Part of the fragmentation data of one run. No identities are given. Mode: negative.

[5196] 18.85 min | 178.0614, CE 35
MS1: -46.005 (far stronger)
Large | 178.061	136.051	135.055	109.040	81.045	65.013	119.024	151.051	137.940	82.040	170.930	82.029	106.040	79.918

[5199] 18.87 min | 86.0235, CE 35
Large | 86.024
Medium | 75.947	72.549	61.792	54.751	52.768
Small | 76.143	63.837	52.887

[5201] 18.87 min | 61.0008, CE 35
Large | 60.992

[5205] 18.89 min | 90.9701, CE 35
Large | 90.970
Medium | 74.990	50.002
Small | 59.966	64.018	66.940	87.088

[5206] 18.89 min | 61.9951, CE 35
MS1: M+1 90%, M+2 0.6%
Large | 61.987	61.995
Small | 60.992

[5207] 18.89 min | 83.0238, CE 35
Large | 83.024
Small | 65.013	68.000

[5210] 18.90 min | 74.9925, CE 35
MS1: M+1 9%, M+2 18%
Large | 74.993
Small | 59.966	72.992	66.968	57.992

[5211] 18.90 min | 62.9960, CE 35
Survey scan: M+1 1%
Large | 62.996
Small | 60.992

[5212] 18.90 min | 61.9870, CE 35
Large | 61.987	61.995
Small | 60.992

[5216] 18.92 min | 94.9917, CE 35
Large | 94.992	76.969
Small | 58.971	68.013

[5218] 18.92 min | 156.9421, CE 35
Large | 90.970
Medium | 93.053	156.943
Small | 130.040

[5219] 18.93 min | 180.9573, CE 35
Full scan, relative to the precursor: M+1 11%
Large | 74.993	140.965
Medium | 158.975
Small | 180.958	82.040

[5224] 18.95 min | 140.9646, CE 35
Large | 74.993
Medium | 63.961
Small | 99.055	114.009

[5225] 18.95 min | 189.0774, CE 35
Large | 148.961
Medium | 74.993	56.995	174.940	189.078	147.067	106.040	148.051	162.067	90.970
Small | 149.962	65.013	120.056	82.040

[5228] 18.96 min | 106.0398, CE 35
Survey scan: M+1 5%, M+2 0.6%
Large | 106.040
Medium | 65.013	64.018
Small | 102.922	86.105

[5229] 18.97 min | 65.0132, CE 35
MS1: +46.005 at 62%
Large | 65.013
Small | 64.006	64.969

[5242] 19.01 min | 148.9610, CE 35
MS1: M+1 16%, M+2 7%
Large | 148.961	74.993
Medium | 106.040
Small | 65.997	122.035	121.051	107.024	108.055	75.961	90.970	126.868

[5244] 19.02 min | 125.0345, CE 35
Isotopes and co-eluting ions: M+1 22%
Large | 125.035	67.029	65.997

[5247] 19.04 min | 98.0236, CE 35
Large | 98.024
Small | 66.009	90.986	63.084

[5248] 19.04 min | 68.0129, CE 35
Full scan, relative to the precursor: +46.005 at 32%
Large | 68.013	50.002
Small | 65.997

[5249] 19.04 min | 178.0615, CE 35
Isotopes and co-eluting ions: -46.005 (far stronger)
Large | 178.059	108.056	56.995	137.940
Medium | 151.051	61.987	136.051	109.040	119.024	82.040	106.040	111.019	81.044	94.992

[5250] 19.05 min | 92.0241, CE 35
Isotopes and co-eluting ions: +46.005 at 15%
Large | 65.013	92.024
Medium | 50.002

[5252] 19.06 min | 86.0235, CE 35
Large | 86.024
Medium | 79.926	70.059
Small | 70.073

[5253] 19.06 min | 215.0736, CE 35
Large | 215.074	148.961	66.965
Medium | 149.116	65.957	147.100	174.940
Small | 144.000	144.008	192.951	142.996	93.053	188.954	138.038

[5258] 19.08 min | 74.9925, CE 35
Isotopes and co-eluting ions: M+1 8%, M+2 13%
Large | 74.993
Small | 59.966	72.992

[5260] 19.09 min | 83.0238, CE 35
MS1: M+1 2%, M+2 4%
Large | 83.024
Small | 65.013	65.997	68.000

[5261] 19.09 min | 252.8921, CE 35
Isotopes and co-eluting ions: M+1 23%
Large | 232.896	219.906	216.227
Medium | 74.993	252.893	90.970
Small | 239.902	216.924	75.993	67.921	156.942	241.901	219.945	190.219

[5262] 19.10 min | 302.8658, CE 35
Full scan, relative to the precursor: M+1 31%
Large | 302.866	269.880	289.877	282.870	74.993	222.915
Medium | 156.943	60.992	118.863	171.860	58.024	122.857

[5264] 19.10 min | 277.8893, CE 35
Large | 74.993	264.900	222.131	277.889	140.964	73.081	61.987	67.096	70.005	123.838	123.163	93.013	114.909	79.938

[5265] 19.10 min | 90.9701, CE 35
Large | 90.970
Medium | 74.990	50.002
Small | 59.966	69.959	84.965	50.027

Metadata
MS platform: Q Exactive
Study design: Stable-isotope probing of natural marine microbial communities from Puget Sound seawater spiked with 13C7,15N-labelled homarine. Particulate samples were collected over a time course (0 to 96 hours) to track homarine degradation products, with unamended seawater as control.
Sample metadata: time: 24 hours; setting: Puget Sound seawater, 8 m depth, summer; latitude and longitude as deposited: 48.15 N, 123.01 W; treatment: 13C7,15N-labelled homarine; dose: 90 nM; method: HILIC negative mode DDA; material: marine particulate matter on filter
Project: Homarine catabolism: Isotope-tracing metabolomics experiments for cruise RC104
